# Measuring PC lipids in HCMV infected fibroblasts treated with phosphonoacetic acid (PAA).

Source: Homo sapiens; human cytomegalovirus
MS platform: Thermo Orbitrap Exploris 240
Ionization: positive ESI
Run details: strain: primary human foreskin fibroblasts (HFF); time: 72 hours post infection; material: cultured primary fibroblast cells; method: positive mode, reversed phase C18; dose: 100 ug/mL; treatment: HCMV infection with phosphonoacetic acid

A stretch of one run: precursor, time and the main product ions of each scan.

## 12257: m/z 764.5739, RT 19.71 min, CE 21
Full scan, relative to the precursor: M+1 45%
Peak m/z:
81.0917,102.1277,103.1312,134.8719,222.8188,647.3406
RA:
11,100,35,10,10,14

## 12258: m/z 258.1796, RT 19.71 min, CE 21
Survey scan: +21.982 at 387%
Peak m/z:
63.8836,66.9515,79.9277,81.0203,196.0055,256.0265,258.1791
RA:
4,3,3,3,5,3,100

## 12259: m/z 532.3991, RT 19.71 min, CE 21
Peak m/z:
68.9257,77.0227,108.9629,142.1228,189.1586,316.8477
RA:
26,21,25,100,34,25

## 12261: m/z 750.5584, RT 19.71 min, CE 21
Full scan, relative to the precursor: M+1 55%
Peak m/z:
88.1120,750.5579
RA:
100,55

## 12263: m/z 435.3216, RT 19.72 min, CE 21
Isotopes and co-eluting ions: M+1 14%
Peak m/z:
74.9851,101.0047,435.3255
RA:
30,25,100

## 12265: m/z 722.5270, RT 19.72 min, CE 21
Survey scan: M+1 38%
Peak m/z:
83.9954,107.8581,152.0756,325.8516,360.0369,451.1809,495.2652,551.3273,572.0286,607.3911,608.3941,663.4529,712.0219,722.5264
RA:
2,2,2,2,3,2,8,19,3,28,3,35,3,100

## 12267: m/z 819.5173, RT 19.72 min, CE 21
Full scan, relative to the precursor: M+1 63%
Peak m/z:
105.0074,117.0001,156.1750,641.1417,803.2027
RA:
46,51,100,46,57

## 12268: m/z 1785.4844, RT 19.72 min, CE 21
Peak m/z:
242.3136,280.0268,325.7721,1494.8912
RA:
92,90,100,94

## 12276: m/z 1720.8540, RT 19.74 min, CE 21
Peak m/z:
161.8782,174.6053,205.0984,228.2664,435.7097,446.6991,534.5496,554.9921,851.6306
RA:
86,96,91,88,91,92,100,80,91

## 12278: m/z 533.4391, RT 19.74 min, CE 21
Peak m/z:
75.9935,108.8434,287.8997,361.4468,531.1194
RA:
90,86,93,84,100

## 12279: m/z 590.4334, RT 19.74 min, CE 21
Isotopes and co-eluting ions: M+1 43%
Peak m/z:
102.1277,129.0401,204.2521
RA:
100,14,13

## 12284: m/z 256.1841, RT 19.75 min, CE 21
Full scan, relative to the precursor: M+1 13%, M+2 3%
Peak m/z:
125.1071,194.0092,256.1839
RA:
1,4,100

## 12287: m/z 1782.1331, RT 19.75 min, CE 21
Peak m/z:
160.0550,172.7562,238.7157,299.4579,313.0054,713.0352,886.0773,1021.3452,1500.2542
RA:
82,83,81,85,80,86,88,100,95

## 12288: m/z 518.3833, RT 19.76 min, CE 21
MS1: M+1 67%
Peak m/z:
105.0490,106.9274,109.9339,128.1071,139.1404,200.0065,306.7440
RA:
32,28,30,100,36,32,34

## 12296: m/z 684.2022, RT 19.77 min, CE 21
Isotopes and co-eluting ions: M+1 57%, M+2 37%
Peak m/z:
73.0468,81.0473,221.0844,225.0422,239.0949,255.0388,259.8170,281.0504,341.0184,355.0697,359.0280,429.0896,485.3147,684.2022
RA:
8,5,14,10,9,6,6,7,18,28,17,58,6,100

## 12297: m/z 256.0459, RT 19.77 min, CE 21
Peak m/z:
125.1072,194.0093,256.0461
RA:
8,67,100

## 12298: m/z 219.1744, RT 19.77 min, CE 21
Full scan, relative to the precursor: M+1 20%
Peak m/z:
66.0639,92.9447,177.0903,194.9392,219.1743
RA:
2,2,3,2,100

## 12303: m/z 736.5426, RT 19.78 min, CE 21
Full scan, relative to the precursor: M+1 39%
Peak m/z:
109.9574,116.0546,145.1044,551.3259,551.8896,590.6870,595.1935,607.3914,624.8683,663.4545,736.5424
RA:
3,3,3,4,3,3,3,9,3,10,100

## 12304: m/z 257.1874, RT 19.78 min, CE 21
Peak m/z:
79.9658,80.0358,122.1181,143.9598,194.0092,195.0124,196.0055,252.0301,257.1875
RA:
1,1,1,1,1,1,1,1,100

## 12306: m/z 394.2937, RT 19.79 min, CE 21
Peak m/z:
57.0700,77.0886,121.9146,149.0232,209.1174,335.3600
RA:
46,30,25,36,100,26

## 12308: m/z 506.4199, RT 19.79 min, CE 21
Peak m/z:
55.8898,61.9978,88.1121,102.1276,495.5734
RA:
62,54,100,86,79

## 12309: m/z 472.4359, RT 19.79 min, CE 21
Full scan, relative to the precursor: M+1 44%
Peak m/z:
102.1275,221.0879,228.9979,324.7515,421.4285
RA:
100,45,48,44,42

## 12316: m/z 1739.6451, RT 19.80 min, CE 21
Peak m/z:
198.9980,207.9276,498.1513,1132.6702
RA:
73,80,67,100

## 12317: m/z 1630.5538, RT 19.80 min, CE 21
Peak m/z:
169.0849,289.7798,347.1390,400.8790,430.5593,706.0674,1140.4893,1268.8682
RA:
75,100,73,67,67,84,78,77

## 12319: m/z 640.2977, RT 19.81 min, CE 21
Peak m/z:
102.1276,116.8995,138.1479,228.9429,353.7038,387.3399,388.7686,423.4699,425.2701
RA:
100,17,17,15,16,15,16,15,16

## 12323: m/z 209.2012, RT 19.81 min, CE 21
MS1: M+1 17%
Peak m/z:
149.0233,167.0340,209.2011
RA:
4,1,100

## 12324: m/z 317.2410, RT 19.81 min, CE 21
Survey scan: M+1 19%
Peak m/z:
59.0914,99.0144,102.1278,113.0746,127.9300,187.0596,193.8812,290.8436
RA:
7,7,100,8,8,8,7,7

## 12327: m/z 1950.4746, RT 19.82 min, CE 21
Peak m/z:
167.5940,186.8712,302.9535,318.1774,411.5789,496.3355,582.3563,733.8384,740.5115,1415.0056
RA:
81,75,81,85,84,89,92,84,100,90

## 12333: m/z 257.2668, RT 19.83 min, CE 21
Peak m/z:
63.9423,195.0128,195.2087,196.0052,222.0490,257.2668
RA:
1,3,1,2,1,100

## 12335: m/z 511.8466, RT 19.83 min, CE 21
Peak m/z:
130.9731,133.0854,279.8477,283.1740,489.7949
RA:
89,100,97,94,100

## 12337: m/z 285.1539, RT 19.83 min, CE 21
Peak m/z:
97.0944,116.9664,147.9142,159.0132,196.1256,201.0599,203.0701,239.8406,241.0908,243.1069,285.1538
RA:
8,41,8,57,8,40,8,9,19,68,100

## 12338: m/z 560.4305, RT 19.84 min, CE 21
Peak m/z:
107.8694,126.8349,136.8255,158.9646,170.1540,201.0378,450.8896,508.1327
RA:
71,52,62,85,100,52,63,63

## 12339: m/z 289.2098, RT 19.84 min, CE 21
Peak m/z:
83.0161,88.1121,128.9180,138.0071,203.0854
RA:
14,100,12,12,57

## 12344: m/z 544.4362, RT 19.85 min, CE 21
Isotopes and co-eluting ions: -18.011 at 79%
Peak m/z:
79.9286,227.0829,303.3305
RA:
68,100,72

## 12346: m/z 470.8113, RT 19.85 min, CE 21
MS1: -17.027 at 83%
Peak m/z:
69.9312,73.8849,113.0716,166.0340,188.2166,363.7914,391.2121,408.7868,453.7856
RA:
66,72,61,57,64,100,68,80,98

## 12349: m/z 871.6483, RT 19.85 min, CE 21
Peak m/z:
109.8796,154.0903,209.2013,209.8516,404.9021,582.2260,636.6722
RA:
9,10,100,10,12,11,10

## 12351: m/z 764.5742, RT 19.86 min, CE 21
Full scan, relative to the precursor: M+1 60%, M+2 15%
Peak m/z:
102.1276,764.5738
RA:
100,36

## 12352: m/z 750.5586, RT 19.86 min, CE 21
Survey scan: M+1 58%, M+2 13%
Peak m/z:
88.1120,203.0853,750.5583
RA:
100,2,58

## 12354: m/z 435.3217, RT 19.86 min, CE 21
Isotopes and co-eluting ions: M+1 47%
Peak m/z:
50.4595,53.9712,63.4195,64.6052,66.7202,80.2432,132.4049,139.7515,147.5913,252.6677,435.3261
RA:
23,28,25,25,29,25,24,26,24,28,100

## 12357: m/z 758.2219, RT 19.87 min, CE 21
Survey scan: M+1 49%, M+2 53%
Peak m/z:
149.0451,167.0560,221.0844,225.0436,239.0952,281.0520,299.0616,341.0181,355.0703,359.0286,415.0363,429.0885,503.1075,758.2214
RA:
8,5,6,5,7,13,27,9,14,13,17,12,11,100

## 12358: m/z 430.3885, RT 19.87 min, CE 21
Peak m/z:
54.9259,60.0808,62.9537,64.9775,158.9639,187.1820,294.9398,318.1178,328.3075,430.3887
RA:
9,26,8,20,100,8,7,8,7,18

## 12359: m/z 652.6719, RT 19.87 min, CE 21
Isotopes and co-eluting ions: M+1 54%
Peak m/z:
88.1121,115.1534,123.9891,134.9830,351.7975,404.9487,511.4942,607.2464
RA:
100,13,18,15,17,16,18,16

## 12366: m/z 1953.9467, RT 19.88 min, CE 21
Peak m/z:
222.1008,315.1872,475.1771,852.2192,1128.4327,1843.8131
RA:
88,84,100,98,93,90

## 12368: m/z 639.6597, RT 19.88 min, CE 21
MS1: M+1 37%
Peak m/z:
98.9654,102.1277,103.1313,142.1520,230.9689,233.9952,296.8698,624.0933,639.6602
RA:
14,100,25,12,13,11,13,14,21

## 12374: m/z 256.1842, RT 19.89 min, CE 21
Peak m/z:
125.1073,194.0093,256.1841
RA:
1,4,100

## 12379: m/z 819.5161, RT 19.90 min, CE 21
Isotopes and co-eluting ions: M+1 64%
Peak m/z:
156.1745,157.1783,429.3643,531.8177,573.2897,614.6462
RA:
100,71,58,63,61,58

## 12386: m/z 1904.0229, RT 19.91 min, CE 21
Peak m/z:
182.2514,205.4222,218.1034,416.6268,425.5331,602.6995,642.8600,703.0491,933.9206,1008.5168,1309.9706
RA:
87,84,93,88,89,86,87,91,80,82,100

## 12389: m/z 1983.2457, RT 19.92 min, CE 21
Peak m/z:
192.7191,241.1614,340.2176,372.1876,375.3384,527.4493,609.0935,1154.6263,1253.3444,1856.1490
RA:
79,83,90,86,96,85,89,82,100,93

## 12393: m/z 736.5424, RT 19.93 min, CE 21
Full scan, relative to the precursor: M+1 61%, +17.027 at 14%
Peak m/z:
119.9987,368.0300,551.3252,560.2907,607.3916,663.4502,736.5419
RA:
3,3,7,3,17,14,100

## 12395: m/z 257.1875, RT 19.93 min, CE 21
Peak m/z:
52.0752,89.0789,120.0997,130.9822,143.1041,195.0126,203.0850,230.1961,257.1875
RA:
1,1,1,1,1,2,4,1,100

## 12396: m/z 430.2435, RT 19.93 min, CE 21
Peak m/z:
56.0412,60.0808,64.9775,76.1109,108.8636,148.9138,158.9641,160.8015,210.1857,263.0754,391.6590,430.2445
RA:
9,15,11,8,9,8,100,8,8,8,8,72

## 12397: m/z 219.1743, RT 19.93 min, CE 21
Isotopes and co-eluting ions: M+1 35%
Peak m/z:
103.9781,103.9831,219.1742
RA:
2,2,100

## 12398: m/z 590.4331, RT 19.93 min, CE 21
Peak m/z:
102.1277,151.9766,180.2289,219.2575,283.2845,330.8444,461.4462,490.7934,492.2230,590.4326
RA:
100,15,14,14,15,26,17,16,14,31

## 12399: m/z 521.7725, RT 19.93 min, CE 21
Peak m/z:
138.8333,209.1524,330.8443,521.7714
RA:
25,26,100,49

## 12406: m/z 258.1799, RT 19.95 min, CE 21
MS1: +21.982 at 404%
Peak m/z:
196.0049,216.2040,229.1117,235.8935,258.1791
RA:
8,3,4,3,100

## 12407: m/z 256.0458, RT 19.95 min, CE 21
Peak m/z:
125.1074,194.0094,256.0461
RA:
8,57,100

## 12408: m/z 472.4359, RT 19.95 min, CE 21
Peak m/z:
58.9817,73.0758,102.1277,147.0431,152.8435,266.9496,472.4290
RA:
44,40,100,53,48,42,50

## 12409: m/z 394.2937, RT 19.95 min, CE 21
Peak m/z:
80.9629,149.0236,150.0266,151.0275,176.0661,191.0346,209.1176,216.9363,276.3000,316.3522
RA:
30,30,55,50,34,36,100,38,38,33

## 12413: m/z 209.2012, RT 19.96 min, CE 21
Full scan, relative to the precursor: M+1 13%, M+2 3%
Peak m/z:
149.0233,167.0339,209.2011
RA:
4,1,100

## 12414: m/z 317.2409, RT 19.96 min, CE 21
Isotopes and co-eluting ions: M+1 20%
Peak m/z:
102.1277,136.0408,171.9589,212.0296,260.0864,300.2682
RA:
100,6,6,7,7,6

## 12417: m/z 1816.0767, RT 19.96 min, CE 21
Peak m/z:
168.4451,311.6800,389.5748,394.1808,550.1192,559.1447,891.5990,921.9757,1437.5078,1461.5804,1809.7958
RA:
73,77,69,73,74,74,75,85,100,82,72

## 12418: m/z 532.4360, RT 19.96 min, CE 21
Peak m/z:
67.9579,80.0769,142.1228,142.1597,165.8147,202.1928,208.8677,262.9345,289.7545,297.8020,311.1214,386.0665,428.4998
RA:
27,24,100,31,30,26,23,26,27,28,28,26,27

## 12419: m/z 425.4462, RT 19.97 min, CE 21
Peak m/z:
66.0171,217.8706,331.6629,365.7904
RA:
68,68,71,100

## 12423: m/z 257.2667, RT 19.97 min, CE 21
Peak m/z:
50.9908,130.9819,195.0123,257.2667
RA:
1,1,2,100

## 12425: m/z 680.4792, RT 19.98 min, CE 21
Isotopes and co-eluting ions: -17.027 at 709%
Peak m/z:
72.0810,88.1122,123.9784,234.1254,601.5720
RA:
54,100,68,65,60

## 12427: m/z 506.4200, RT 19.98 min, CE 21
Peak m/z:
88.1124,98.0346,102.0798,102.1279,116.1069,139.9295,194.8996,343.8884,420.2680
RA:
94,69,69,100,100,84,76,70,94

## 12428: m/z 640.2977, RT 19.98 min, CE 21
Peak m/z:
72.1006,76.9744,102.1277,103.1312,400.1037,442.7673,538.5402
RA:
20,21,100,29,20,24,24

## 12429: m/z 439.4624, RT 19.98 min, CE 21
Peak m/z:
54.2608,60.2263,62.1287,68.1689,85.4349,121.1870,161.4594,184.3620,188.1788,348.0958
RA:
87,93,87,100,85,91,90,87,82,85

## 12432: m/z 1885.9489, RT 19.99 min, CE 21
Peak m/z:
162.9878,194.0643,299.8406,410.2397,653.0186,874.0552,1212.8262,1218.4052,1559.3701
RA:
74,74,81,79,81,81,89,100,90

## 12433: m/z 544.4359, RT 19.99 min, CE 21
Peak m/z:
92.9232,94.0409,113.1307,193.1671,227.0835,268.2085,380.2662
RA:
52,46,55,48,100,49,57

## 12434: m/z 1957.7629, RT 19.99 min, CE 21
Peak m/z:
230.3086,357.7185,375.4830,390.3333,477.8683,794.4080,1427.5477
RA:
94,85,82,100,89,87,88

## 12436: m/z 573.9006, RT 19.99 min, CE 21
Peak m/z:
63.8320,66.1734,120.4925,190.5505,266.6284,389.8965,413.5712
RA:
82,93,79,80,86,81,100

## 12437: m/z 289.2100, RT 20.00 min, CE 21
Peak m/z:
86.0130,88.1120,102.9973,172.2138,265.2840
RA:
9,100,9,10,9

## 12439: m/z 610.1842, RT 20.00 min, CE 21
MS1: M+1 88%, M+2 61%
Peak m/z:
64.9776,129.1028,145.9954,229.7383,282.9795,318.9464,348.9661,355.0694,449.2715,473.8863,483.2998,537.5355,550.6976,610.1835
RA:
11,13,11,13,13,12,12,100,11,13,13,13,15,87

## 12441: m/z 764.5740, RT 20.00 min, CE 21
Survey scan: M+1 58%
Peak m/z:
102.1276,764.5738
RA:
100,40

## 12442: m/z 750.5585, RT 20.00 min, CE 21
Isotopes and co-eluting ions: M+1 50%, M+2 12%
Peak m/z:
88.1120,750.5578
RA:
100,65

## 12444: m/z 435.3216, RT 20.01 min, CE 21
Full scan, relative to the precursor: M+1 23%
Peak m/z:
66.9697,113.9434,153.8255,186.0489,295.7363,435.3250
RA:
28,29,26,24,34,100

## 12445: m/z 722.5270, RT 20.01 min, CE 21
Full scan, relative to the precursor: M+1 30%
Peak m/z:
87.9061,97.0543,139.1055,148.0814,160.9298,335.8086,410.3033,495.2654,516.8150,551.3264,596.7165,607.3914,663.4532,722.5267
RA:
2,3,2,2,3,3,3,11,3,22,3,30,36,100

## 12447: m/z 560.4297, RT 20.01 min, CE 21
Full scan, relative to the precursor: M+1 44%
Peak m/z:
65.9014,170.1543,211.2706,379.8844
RA:
61,100,65,58

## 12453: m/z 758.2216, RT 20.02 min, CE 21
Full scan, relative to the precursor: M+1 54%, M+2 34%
Peak m/z:
149.0449,167.0556,221.0844,281.0522,288.0952,299.0617,341.0174,355.0696,359.0290,367.2178,415.0362,429.0877,503.1066,758.2216
RA:
9,5,8,16,3,23,6,11,12,4,14,9,10,100

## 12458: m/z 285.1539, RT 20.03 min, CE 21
Peak m/z:
73.9581,78.0829,95.9541,115.0555,116.9662,159.0130,201.0598,213.7752,241.0912,243.1069,280.1718,285.1535
RA:
11,9,9,9,37,47,60,9,27,81,11,100

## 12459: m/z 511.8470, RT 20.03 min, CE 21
Peak m/z:
89.0596,133.0857,158.1941,161.1595,220.7648,262.7349,305.3806,327.2009,359.2668,366.6730,406.7908,469.8016,479.0147
RA:
84,100,73,68,78,63,70,82,64,71,70,90,74

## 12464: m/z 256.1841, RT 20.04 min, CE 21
Peak m/z:
194.0093,256.1840
RA:
4,100

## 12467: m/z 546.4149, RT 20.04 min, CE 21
Peak m/z:
59.9889,113.0477,156.1385,158.9636,241.2382,280.7527,397.4604,412.5062,453.3893
RA:
46,46,100,50,58,53,49,49,57

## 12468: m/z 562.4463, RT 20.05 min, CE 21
Peak m/z:
74.0967,88.1122,134.8794,262.1016,283.3263,333.6843,401.0446
RA:
46,100,29,32,34,28,31

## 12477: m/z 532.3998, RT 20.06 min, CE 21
Peak m/z:
99.8507,137.0137,142.1226,224.1225,267.2863,295.8867,371.2031,423.0158,520.2123
RA:
26,29,100,27,31,28,29,28,27

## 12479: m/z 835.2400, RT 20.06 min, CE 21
Peak m/z:
103.9719,124.9481,172.1697,251.9749,313.9730,314.0613,353.3292,355.0693,356.0714,373.1601,454.8908,573.5887,835.2389
RA:
13,15,59,15,16,13,17,18,14,15,17,15,100

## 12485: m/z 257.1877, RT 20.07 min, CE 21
Peak m/z:
66.0123,158.8029,178.8830,195.0128,196.0051,257.1876
RA:
1,1,1,3,1,100

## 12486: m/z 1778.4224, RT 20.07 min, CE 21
Peak m/z:
159.3905,222.8085,223.0006,341.3107,473.5290,1334.4077,1445.7269
RA:
89,79,73,85,89,92,100

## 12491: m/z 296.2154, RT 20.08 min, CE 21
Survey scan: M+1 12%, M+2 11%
Peak m/z:
90.9766,125.1073,207.1856,296.2155
RA:
1,22,46,100

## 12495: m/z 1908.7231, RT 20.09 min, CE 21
Peak m/z:
151.8269,190.9883,243.4841,319.8154,426.6646,738.7680,1781.5140
RA:
72,72,80,94,83,83,100
